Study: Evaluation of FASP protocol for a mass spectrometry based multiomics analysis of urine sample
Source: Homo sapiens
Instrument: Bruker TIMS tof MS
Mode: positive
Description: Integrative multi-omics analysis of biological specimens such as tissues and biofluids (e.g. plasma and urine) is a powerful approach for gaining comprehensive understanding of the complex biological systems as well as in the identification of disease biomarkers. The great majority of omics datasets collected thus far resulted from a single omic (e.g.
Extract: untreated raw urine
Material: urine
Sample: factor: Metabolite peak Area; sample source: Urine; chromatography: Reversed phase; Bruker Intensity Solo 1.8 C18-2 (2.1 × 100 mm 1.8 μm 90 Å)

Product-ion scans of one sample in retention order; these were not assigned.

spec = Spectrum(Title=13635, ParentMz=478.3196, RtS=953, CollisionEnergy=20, data=[(46.6432, 20), (86.9235, 20), (91.7149, 20), (91.9001, 20), (93.0352, 20), (97.3595, 20), (103.6617, 20), (108.6031, 20), (143.0756, 20), (154.6131, 20), (159.4463, 20), (181.7428, 20), (247.0082, 46), (251.0342, 41), (259.1495, 57), (276.9644, 20), (311.2930, 63), (327.8583, 20), (352.7426, 20), (352.7839, 20), (369.3433, 67), (430.8375, 20), (437.4724, 20), (478.3205, 100)])

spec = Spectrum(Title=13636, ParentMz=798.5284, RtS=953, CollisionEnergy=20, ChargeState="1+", data=[(41.0390, 4), (45.0320, 3), (60.0805, 3), (86.0950, 2), (95.0822, 3), (124.9974, 4), (129.9852, 2), (136.0448, 2), (146.9794, 5), (162.9524, 3), (184.0705, 100), (186.0762, 4), (186.0885, 2), (239.2346, 2), (321.2606, 3), (342.0477, 2), (479.3123, 2), (578.5198, 2), (592.5663, 3), (593.0179, 2), (598.4688, 3), (646.5399, 2), (653.6014, 2), (737.4460, 4), (740.4678, 2), (749.4947, 3), (760.5626, 3), (761.5751, 2), (777.0798, 2), (782.5586, 5), (783.5632, 4), (787.6028, 2), (796.5137, 5), (796.5642, 3), (796.6069, 5), (798.5310, 9)])

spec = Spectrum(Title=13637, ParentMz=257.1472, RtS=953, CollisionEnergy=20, data=[(41.0407, 57), (52.9852, 15), (62.0718, 48), (97.8844, 15), (142.1146, 15), (147.8715, 15), (185.0366, 18), (187.2355, 15), (207.0012, 15), (227.2534, 17), (257.1444, 100)])

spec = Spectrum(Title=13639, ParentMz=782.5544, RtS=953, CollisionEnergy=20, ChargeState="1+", data=[(81.0690, 2), (86.0953, 5), (95.0840, 4), (107.0840, 2), (122.1029, 4), (124.9970, 12), (146.9794, 42), (163.0166, 3), (163.1443, 4), (184.0697, 100), (207.1342, 2), (265.2445, 2), (465.2302, 5), (467.2411, 4), (575.4917, 6), (576.4972, 7), (577.5084, 17), (578.5153, 6), (597.4756, 10), (598.4788, 8), (598.5515, 3), (599.4929, 11), (600.4946, 3), (601.5023, 3), (604.5867, 2), (626.5782, 2), (721.4667, 3), (722.4659, 3), (723.4797, 4), (723.5286, 3), (724.4858, 3), (756.5328, 2), (760.5811, 2), (780.5386, 39), (780.5850, 3), (782.5543, 75)])

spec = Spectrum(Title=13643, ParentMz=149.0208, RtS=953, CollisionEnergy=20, data=[(59.4281, 100), (59.4669, 100), (73.6517, 100), (75.6355, 100), (87.6048, 100), (107.7759, 100), (123.7749, 100), (127.9610, 100), (144.5646, 100)])

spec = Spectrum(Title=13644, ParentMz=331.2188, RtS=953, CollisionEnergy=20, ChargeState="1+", data=[(100.9559, 14), (157.8625, 14), (167.0978, 61), (202.9866, 14), (211.8046, 14), (237.2023, 14), (277.7995, 14), (291.1731, 65), (331.2195, 100)])

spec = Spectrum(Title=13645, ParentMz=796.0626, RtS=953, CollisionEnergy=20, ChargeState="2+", data=[(113.1308, 13), (124.9981, 10), (146.9789, 27), (163.0145, 4), (184.0702, 100), (185.0727, 11), (239.2370, 5), (571.4543, 6), (576.4992, 5), (621.4743, 5), (625.4993, 7), (626.5042, 6), (626.5729, 5), (652.5950, 5), (707.4990, 4), (710.5091, 5), (723.4753, 8), (745.4672, 6), (774.2632, 6), (780.5391, 15), (781.5494, 10), (782.5530, 20), (782.6221, 5), (782.6716, 4), (783.5535, 5), (784.5599, 7), (797.5811, 4), (798.5353, 9), (807.6250, 7), (808.5701, 18), (809.5766, 12), (809.6317, 7), (834.5774, 6), (835.6536, 5), (835.7074, 5), (837.6666, 6)])

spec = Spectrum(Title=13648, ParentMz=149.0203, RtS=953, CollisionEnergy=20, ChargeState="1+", data=[(43.1176, 100), (63.1960, 100), (79.8340, 100), (119.1261, 100), (128.4058, 100), (141.8412, 100)])

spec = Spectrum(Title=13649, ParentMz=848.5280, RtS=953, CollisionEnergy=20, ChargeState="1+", data=[(146.9793, 100), (184.0746, 30), (261.0204, 14), (267.2574, 11), (269.0287, 10), (273.1537, 10), (447.2747, 8), (466.2352, 11), (477.3407, 15), (479.2952, 12), (479.3239, 16), (506.3622, 11), (575.4888, 16), (577.5006, 16), (580.3705, 8), (596.5444, 14), (597.4750, 40), (599.4885, 50), (600.4944, 7), (627.5249, 6), (666.6081, 17), (667.7891, 5), (687.5756, 5), (721.4645, 30), (722.5956, 27), (723.4790, 15), (724.4900, 14), (780.5406, 54), (781.5450, 26), (782.5522, 22), (783.5602, 10), (809.5709, 16), (821.6307, 12), (846.5343, 15), (846.6225, 8), (848.5395, 26)])

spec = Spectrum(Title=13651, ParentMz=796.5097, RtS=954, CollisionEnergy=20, data=[(44.0480, 13), (57.0708, 8), (60.0795, 18), (67.0554, 8), (69.0700, 10), (109.1003, 9), (124.9998, 10), (146.9799, 14), (147.1158, 11), (162.9530, 25), (184.0712, 100), (185.0777, 10), (263.2337, 8), (283.0211, 10), (346.1957, 12), (465.2347, 9), (556.4974, 13), (575.4985, 11), (577.5081, 14), (578.5164, 8), (597.4805, 11), (599.4958, 25), (611.4966, 11), (627.5703, 12), (751.5046, 8), (761.5727, 9), (780.5376, 31), (780.5729, 11), (781.5405, 15), (781.5535, 16), (782.5536, 34), (782.6124, 15), (783.5522, 17), (796.5154, 29)])

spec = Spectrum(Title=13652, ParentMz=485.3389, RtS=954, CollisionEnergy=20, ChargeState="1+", data=[(46.0633, 59), (49.0676, 13), (133.0889, 100), (165.0916, 32), (206.8791, 13), (251.9961, 13), (267.2676, 56), (271.1496, 48), (315.1772, 62), (330.3046, 13), (370.1501, 13), (390.2214, 13), (441.3201, 23), (442.3212, 37), (443.9129, 13)])

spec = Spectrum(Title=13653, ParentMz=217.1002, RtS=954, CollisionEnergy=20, data=[(59.0302, 100), (64.0938, 19), (145.8677, 19), (175.8833, 19), (190.8487, 19)])

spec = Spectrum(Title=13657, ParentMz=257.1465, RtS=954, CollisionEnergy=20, data=[(81.9348, 100), (226.8674, 18), (232.2012, 18), (257.1483, 45)])

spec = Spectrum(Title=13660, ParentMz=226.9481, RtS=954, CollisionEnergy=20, data=[(41.7792, 16), (42.2315, 16), (45.0339, 98), (50.3709, 16), (53.0380, 81), (60.0442, 100), (64.7548, 16), (80.6209, 16), (83.0854, 75), (93.7689, 16), (98.2953, 16), (108.4525, 16), (112.7166, 16), (146.7537, 16), (160.6552, 16), (179.2869, 16), (182.1159, 16), (196.8709, 16), (204.1572, 16), (213.0829, 16), (214.7196, 16)])

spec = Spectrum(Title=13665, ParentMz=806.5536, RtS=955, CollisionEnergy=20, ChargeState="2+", data=[(86.0954, 12), (104.1054, 7), (124.9984, 10), (146.9793, 74), (184.0708, 100), (192.0382, 9), (239.2324, 7), (270.9807, 8), (572.4614, 8), (575.4986, 7), (578.5097, 12), (597.4674, 12), (601.5034, 12), (603.5270, 36), (621.4834, 10), (622.4836, 9), (623.4899, 12), (624.5568, 14), (625.5102, 18), (626.5753, 12), (653.5933, 8), (747.4833, 9), (749.4979, 8), (781.5641, 8), (782.5529, 8), (782.6151, 9), (783.5409, 7), (804.5361, 24), (806.5569, 40), (808.5720, 96), (809.5736, 31), (809.6410, 21), (810.5907, 16), (832.5798, 11), (1270.5907, 9), (1288.4950, 8)])

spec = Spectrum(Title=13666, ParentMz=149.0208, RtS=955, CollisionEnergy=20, data=[(48.6721, 100), (67.4355, 100), (75.1279, 100), (77.7372, 100), (90.4639, 100), (92.7413, 100), (100.1490, 100), (113.6865, 100), (125.3273, 100), (126.2174, 100)])

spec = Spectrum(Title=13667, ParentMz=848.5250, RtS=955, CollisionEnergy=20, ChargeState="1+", data=[(136.0447, 22), (146.9805, 49), (178.1296, 22), (184.0669, 31), (467.2383, 8), (478.3186, 15), (529.3454, 22), (575.4891, 25), (577.5142, 14), (587.1937, 17), (596.5237, 26), (597.4720, 41), (599.4926, 25), (603.5421, 11), (637.5538, 11), (652.6008, 20), (663.5629, 18), (706.5640, 21), (720.5247, 13), (721.4615, 11), (723.4773, 21), (724.4814, 12), (751.5682, 14), (761.9612, 9), (766.1852, 13), (775.2365, 12), (780.5389, 69), (781.5259, 25), (782.5548, 51), (784.5593, 17), (788.5883, 12), (808.5749, 23), (809.5696, 21), (846.6338, 9), (846.6573, 12), (848.5259, 100)])

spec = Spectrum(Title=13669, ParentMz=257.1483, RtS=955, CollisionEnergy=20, data=[(43.0631, 81), (47.0141, 100), (47.9467, 21), (122.9022, 21), (227.8343, 21)])

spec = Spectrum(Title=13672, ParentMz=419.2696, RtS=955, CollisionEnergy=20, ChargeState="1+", data=[(45.0522, 2), (48.0164, 2), (69.0322, 9), (100.0703, 2), (106.0500, 2), (124.9981, 7), (185.8788, 2), (215.0533, 7), (230.2749, 2), (285.2150, 9), (338.3223, 2), (341.2982, 12), (346.7932, 2), (399.6921, 4), (419.2688, 100)])

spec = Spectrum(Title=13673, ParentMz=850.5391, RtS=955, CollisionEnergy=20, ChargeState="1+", data=[(146.9803, 22), (184.0680, 43), (185.1315, 11), (206.0520, 18), (223.9701, 17), (395.1866, 11), (407.3285, 12), (478.3158, 17), (478.3571, 13), (505.3294, 19), (532.3722, 10), (577.5108, 66), (577.5344, 15), (578.5215, 13), (598.4768, 21), (598.5463, 11), (599.4835, 11), (599.5107, 13), (599.5923, 12), (631.3687, 14), (666.6606, 15), (721.4611, 31), (723.4815, 11), (724.4743, 16), (727.4717, 19), (735.4380, 11), (777.5792, 11), (780.5357, 100), (780.6001, 19), (781.5311, 15), (782.5513, 33), (783.5574, 28), (786.5666, 15), (789.4764, 18), (848.5284, 34), (850.5443, 30)])

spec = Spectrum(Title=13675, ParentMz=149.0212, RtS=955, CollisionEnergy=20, data=[(58.9661, 20), (65.0384, 71), (65.0430, 100), (93.0928, 20)])

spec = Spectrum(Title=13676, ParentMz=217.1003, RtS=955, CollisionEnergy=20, data=[(48.0513, 10), (144.9542, 29), (149.9410, 10), (159.0298, 10), (210.9043, 10), (217.1001, 100)])

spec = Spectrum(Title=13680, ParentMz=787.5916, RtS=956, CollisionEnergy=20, data=[(60.0794, 1), (86.0953, 2), (124.9976, 5), (146.9809, 2), (184.0699, 100), (185.0731, 8), (785.5791, 2), (785.6350, 2), (787.5908, 8)])

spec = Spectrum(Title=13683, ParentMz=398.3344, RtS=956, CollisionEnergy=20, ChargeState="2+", data=[(43.0526, 22), (43.0609, 22), (44.0127, 12), (44.9647, 3), (45.0321, 40), (45.7246, 3), (50.2728, 3), (55.0537, 28), (56.0568, 26), (71.0712, 13), (79.6613, 3), (85.0991, 30), (98.9821, 16), (105.0664, 7), (108.5262, 3), (124.9989, 16), (165.0894, 25), (184.0181, 5), (184.0699, 100), (184.2698, 4), (194.1882, 10), (202.9871, 12), (262.2531, 14), (263.2543, 30), (264.2676, 10), (293.1009, 13), (309.6320, 3), (310.7337, 3), (318.1016, 14), (321.6047, 3), (330.5532, 3), (334.6550, 3), (337.2021, 12), (338.3325, 6), (382.3929, 7), (611.5892, 7)])

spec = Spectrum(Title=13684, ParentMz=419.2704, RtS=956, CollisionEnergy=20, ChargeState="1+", data=[(41.0387, 8), (47.9413, 2), (71.0832, 7), (80.9448, 10), (81.0691, 12), (108.0434, 9), (140.0353, 9), (142.8801, 2), (145.9585, 7), (145.9731, 2), (192.1319, 2), (200.8470, 2), (223.0229, 5), (265.2471, 8), (277.7890, 2), (284.2626, 8), (346.0267, 2), (346.0823, 2), (360.3162, 9), (376.4604, 2), (379.8928, 2), (408.7261, 2), (419.2706, 100)])

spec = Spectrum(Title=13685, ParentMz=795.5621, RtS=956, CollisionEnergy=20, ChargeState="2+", data=[(46.0662, 9), (57.0700, 6), (105.0681, 6), (124.9970, 10), (135.1128, 11), (146.9792, 45), (184.0712, 100), (185.0730, 14), (267.2677, 8), (571.5206, 7), (575.4980, 9), (577.5035, 18), (600.4939, 7), (605.5300, 6), (612.5529, 6), (626.5034, 7), (627.5264, 7), (711.4604, 6), (758.5558, 14), (759.5603, 6), (781.5415, 7), (782.5528, 31), (783.5693, 14), (785.5720, 8), (797.5123, 13), (797.6119, 6), (798.5294, 8), (798.5936, 7), (799.5847, 7), (801.5449, 6), (804.5370, 8), (806.5568, 11), (807.5550, 6), (808.5641, 8), (809.5715, 8), (810.5812, 7)])

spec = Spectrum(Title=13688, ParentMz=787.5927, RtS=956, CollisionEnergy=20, data=[(124.9969, 3), (166.0654, 1), (184.0702, 100), (185.0740, 9), (186.0755, 1), (785.5775, 2), (785.6420, 4), (787.5909, 11)])

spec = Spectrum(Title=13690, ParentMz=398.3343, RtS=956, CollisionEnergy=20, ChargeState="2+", data=[(41.0379, 34), (42.0318, 21), (43.0532, 33), (46.0635, 8), (46.9815, 4), (55.0540, 44), (57.0689, 12), (60.0437, 11), (62.0442, 14), (85.1000, 30), (121.0617, 14), (124.9982, 13), (133.0996, 23), (134.0851, 14), (135.1243, 6), (166.4074, 4), (184.0711, 100), (185.0403, 11), (185.0737, 18), (186.0755, 11), (200.1499, 19), (202.0785, 4), (235.0313, 14), (262.2481, 76), (263.2488, 17), (264.2638, 68), (279.2127, 17), (296.2884, 13), (347.0158, 10), (355.1673, 14), (382.4056, 13), (390.3651, 22), (400.4123, 21), (410.3705, 4), (412.4299, 4), (434.4277, 10)])

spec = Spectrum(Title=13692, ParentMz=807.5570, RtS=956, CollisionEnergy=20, data=[(56.0499, 5), (60.0803, 6), (83.2384, 3), (94.0766, 3), (95.0848, 5), (133.0854, 4), (146.9801, 40), (163.1451, 3), (184.0700, 100), (185.0728, 5), (267.2657, 3), (286.9030, 3), (397.9743, 6), (465.2318, 4), (469.2601, 4), (493.3816, 3), (530.3567, 4), (577.5135, 5), (601.5212, 3), (603.5284, 13), (604.5347, 5), (610.5138, 4), (624.4921, 3), (625.5082, 8), (626.5746, 5), (627.4921, 4), (654.6002, 6), (750.5659, 4), (780.5381, 9), (781.5449, 9), (782.5615, 6), (783.5533, 6), (797.8738, 3), (805.5352, 4), (805.8729, 4), (807.5524, 12)])

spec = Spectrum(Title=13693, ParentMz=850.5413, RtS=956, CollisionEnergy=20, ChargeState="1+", data=[(71.0830, 22), (146.9783, 100), (146.9969, 21), (184.0702, 39), (265.2502, 17), (411.2845, 22), (464.3772, 21), (542.4717, 17), (547.1821, 19), (575.4931, 34), (578.5138, 14), (597.4784, 47), (597.5309, 17), (598.4834, 33), (598.5095, 15), (599.4854, 59), (599.5046, 15), (600.4914, 27), (625.5113, 25), (654.5973, 13), (685.3322, 24), (721.4604, 34), (723.4772, 15), (724.4894, 38), (735.5585, 13), (780.5424, 33), (781.5425, 42), (782.5541, 48), (782.5910, 18), (782.6631, 22), (784.5598, 17), (791.4860, 12), (806.5622, 15), (826.1200, 11), (848.5293, 32), (850.5433, 51)])
